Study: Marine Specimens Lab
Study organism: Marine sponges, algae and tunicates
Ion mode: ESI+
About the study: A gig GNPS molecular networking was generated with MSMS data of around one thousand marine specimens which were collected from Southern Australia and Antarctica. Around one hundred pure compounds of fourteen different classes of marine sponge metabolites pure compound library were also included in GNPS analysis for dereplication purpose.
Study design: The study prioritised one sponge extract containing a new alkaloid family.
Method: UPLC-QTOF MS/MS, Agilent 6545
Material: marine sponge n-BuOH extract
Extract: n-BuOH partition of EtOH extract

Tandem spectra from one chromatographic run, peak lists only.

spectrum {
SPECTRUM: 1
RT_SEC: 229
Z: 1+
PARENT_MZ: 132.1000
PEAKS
51.017 ... 223
58.060 ... 999
59.064 ... 70
65.032 ... 48
74.025 ... 83
77.032 ... 50
91.049 ... 95
102.948 ... 39
115.045 ... 55
117.050 ... 34
120.105 ... 62
}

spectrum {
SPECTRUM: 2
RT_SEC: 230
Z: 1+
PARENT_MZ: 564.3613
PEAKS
93.065 ... 34
105.064 ... 22
106.066 ... 33
130.062 ... 32
133.100 ... 67
139.077 ... 29
145.099 ... 22
147.110 ... 46
157.099 ... 52
163.147 ... 29
165.084 ... 57
192.001 ... 32
208.187 ... 35
215.119 ... 62
231.045 ... 27
232.159 ... 32
239.078 ... 33
252.102 ... 48
253.098 ... 37
261.197 ... 39
277.083 ... 46
292.156 ... 31
308.158 ... 49
310.165 ... 27
328.156 ... 27
337.194 ... 45
338.197 ... 30
353.176 ... 47
365.247 ... 30
490.278 ... 24
518.337 ... 40
536.324 ... 110
538.359 ... 26
548.309 ... 46
549.407 ... 35
564.360 ... 999
}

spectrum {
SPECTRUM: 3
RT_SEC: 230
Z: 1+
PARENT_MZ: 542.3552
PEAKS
55.050 ... 85
69.067 ... 77
81.067 ... 76
93.063 ... 103
110.052 ... 84
120.078 ... 74
121.059 ... 999
122.065 ... 128
131.078 ... 122
135.110 ... 76
191.096 ... 80
216.132 ... 71
246.178 ... 101
272.198 ... 97
274.175 ... 64
275.113 ... 91
293.131 ... 721
294.135 ... 178
302.242 ... 67
312.225 ... 112
313.219 ... 152
316.178 ... 65
330.232 ... 542
331.247 ... 79
356.246 ... 171
422.295 ... 83
450.294 ... 188
451.290 ... 67
462.326 ... 196
480.335 ... 118
481.341 ... 119
498.347 ... 223
499.355 ... 113
500.361 ... 92
524.329 ... 239
525.335 ... 96
}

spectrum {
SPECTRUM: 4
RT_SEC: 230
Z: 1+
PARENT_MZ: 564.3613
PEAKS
57.023 ... 72
60.032 ... 65
85.070 ... 58
111.101 ... 44
122.096 ... 66
200.078 ... 58
230.067 ... 95
252.084 ... 395
253.092 ... 56
253.173 ... 55
267.160 ... 59
292.151 ... 116
296.114 ... 57
308.150 ... 52
313.251 ... 58
314.225 ... 62
328.235 ... 50
339.196 ... 66
339.254 ... 61
353.175 ... 71
358.257 ... 63
396.225 ... 54
398.258 ... 87
409.226 ... 69
434.290 ... 44
440.338 ... 80
450.218 ... 101
452.245 ... 57
469.372 ... 64
490.284 ... 65
503.313 ... 46
518.311 ... 62
536.310 ... 58
546.413 ... 47
547.394 ... 47
564.356 ... 999
}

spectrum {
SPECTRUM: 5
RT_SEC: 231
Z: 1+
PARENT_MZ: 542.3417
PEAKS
69.061 ... 100
79.044 ... 63
81.063 ... 64
94.057 ... 58
98.972 ... 81
105.063 ... 101
110.047 ... 80
121.055 ... 266
121.094 ... 81
133.086 ... 98
135.110 ... 90
159.086 ... 70
165.104 ... 80
173.095 ... 76
272.184 ... 205
274.166 ... 65
275.235 ... 60
286.206 ... 70
293.124 ... 999
294.126 ... 231
311.095 ... 62
316.184 ... 82
330.232 ... 59
356.246 ... 210
357.246 ... 128
374.261 ... 67
462.324 ... 231
480.329 ... 86
481.333 ... 89
498.342 ... 285
499.338 ... 108
499.360 ... 84
524.323 ... 252
525.338 ... 94
526.327 ... 88
542.339 ... 463
}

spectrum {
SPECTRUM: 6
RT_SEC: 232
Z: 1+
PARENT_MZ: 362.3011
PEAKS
57.029 ... 24
57.067 ... 145
67.050 ... 77
68.055 ... 30
69.068 ... 95
71.082 ... 66
72.088 ... 41
77.038 ... 125
79.049 ... 39
81.066 ... 33
82.069 ... 62
83.082 ... 69
86.095 ... 154
91.053 ... 69
92.055 ... 25
93.068 ... 46
94.069 ... 80
95.085 ... 45
96.053 ... 31
103.052 ... 89
108.082 ... 45
117.067 ... 24
121.061 ... 999
121.094 ... 24
122.063 ... 250
151.120 ... 55
159.107 ... 58
169.094 ... 39
173.125 ... 32
176.062 ... 23
193.121 ... 21
194.162 ... 20
250.226 ... 27
285.139 ... 25
306.220 ... 21
}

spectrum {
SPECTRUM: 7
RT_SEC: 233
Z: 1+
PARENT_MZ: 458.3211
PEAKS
68.055 ... 272
71.088 ... 266
81.033 ... 150
93.071 ... 122
100.986 ... 153
110.029 ... 332
121.103 ... 543
123.116 ... 114
133.050 ... 98
146.058 ... 593
164.148 ... 79
175.098 ... 168
175.134 ... 150
190.085 ... 107
201.169 ... 87
202.116 ... 318
203.133 ... 110
210.133 ... 49
237.146 ... 251
243.178 ... 52
247.147 ... 387
248.153 ... 212
251.811 ... 144
274.185 ... 48
278.162 ... 191
344.233 ... 228
359.272 ... 171
377.309 ... 138
384.249 ... 134
385.151 ... 101
390.325 ... 148
412.288 ... 89
414.301 ... 87
415.298 ... 85
444.247 ... 102
458.325 ... 999
}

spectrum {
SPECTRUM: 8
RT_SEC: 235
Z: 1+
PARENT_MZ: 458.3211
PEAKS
69.031 ... 107
86.030 ... 174
93.069 ... 258
111.104 ... 118
131.077 ... 140
143.069 ... 50
146.051 ... 138
147.059 ... 397
148.117 ... 350
159.115 ... 712
160.126 ... 248
164.103 ... 204
166.060 ... 261
179.139 ... 125
180.100 ... 118
189.159 ... 139
199.143 ... 263
202.117 ... 640
202.163 ... 100
203.122 ... 223
247.161 ... 236
250.172 ... 54
273.189 ... 246
285.124 ... 148
327.165 ... 349
345.222 ... 202
345.264 ... 92
367.223 ... 57
387.336 ... 120
390.302 ... 232
412.267 ... 165
458.325 ... 999
}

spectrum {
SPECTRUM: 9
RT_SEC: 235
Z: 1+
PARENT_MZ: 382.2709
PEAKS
55.049 ... 942
57.061 ... 914
65.987 ... 628
67.044 ... 775
68.974 ... 281
86.977 ... 721
95.025 ... 999
95.075 ... 599
96.027 ... 415
97.088 ... 389
108.032 ... 580
111.034 ... 330
121.055 ... 429
136.063 ... 531
145.096 ... 411
150.057 ... 336
150.075 ... 457
152.067 ... 323
161.118 ... 329
164.087 ... 483
169.089 ... 280
173.096 ... 255
176.130 ... 543
178.108 ... 343
182.066 ... 406
199.099 ... 265
206.144 ... 441
209.192 ... 249
220.169 ... 514
229.073 ... 549
251.066 ... 259
282.096 ... 290
312.260 ... 430
313.243 ... 286
348.136 ... 818
367.442 ... 295
}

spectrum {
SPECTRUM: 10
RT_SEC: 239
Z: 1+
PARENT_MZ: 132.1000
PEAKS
51.021 ... 78
53.036 ... 75
54.030 ... 20
57.054 ... 27
58.063 ... 999
59.072 ... 182
65.038 ... 35
76.026 ... 29
77.035 ... 100
78.030 ... 35
89.036 ... 94
91.055 ... 42
92.053 ... 23
101.038 ... 28
}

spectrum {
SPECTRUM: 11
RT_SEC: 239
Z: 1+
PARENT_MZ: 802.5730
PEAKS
57.058 ... 17
115.071 ... 29
120.040 ... 15
121.097 ... 19
140.067 ... 22
160.031 ... 23
168.060 ... 15
176.029 ... 18
179.105 ... 28
184.074 ... 17
185.071 ... 22
187.141 ... 18
196.125 ... 22
198.022 ... 16
255.130 ... 30
272.098 ... 16
292.256 ... 24
303.126 ... 15
305.262 ... 25
329.132 ... 20
384.260 ... 15
394.273 ... 19
416.271 ... 55
417.273 ... 21
428.310 ... 95
490.314 ... 193
491.312 ... 46
574.337 ... 15
637.392 ... 22
648.541 ... 21
657.508 ... 17
665.412 ... 17
740.479 ... 15
740.575 ... 59
741.579 ... 40
802.580 ... 999
}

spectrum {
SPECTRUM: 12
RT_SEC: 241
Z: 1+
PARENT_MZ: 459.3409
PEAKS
57.066 ... 526
68.060 ... 483
69.065 ... 602
72.042 ... 347
73.079 ... 431
93.063 ... 602
95.081 ... 307
103.052 ... 523
105.067 ... 999
107.082 ... 803
109.027 ... 425
109.099 ... 752
119.079 ... 272
123.113 ... 378
137.069 ... 428
148.044 ... 250
161.088 ... 571
164.036 ... 405
166.124 ... 471
167.099 ... 516
168.133 ... 502
169.093 ... 528
177.080 ... 374
179.070 ... 302
189.122 ... 351
199.152 ... 380
215.174 ... 522
239.163 ... 416
251.198 ... 741
294.100 ... 278
302.238 ... 389
347.213 ... 268
370.279 ... 474
388.371 ... 904
417.262 ... 519
459.342 ... 913
}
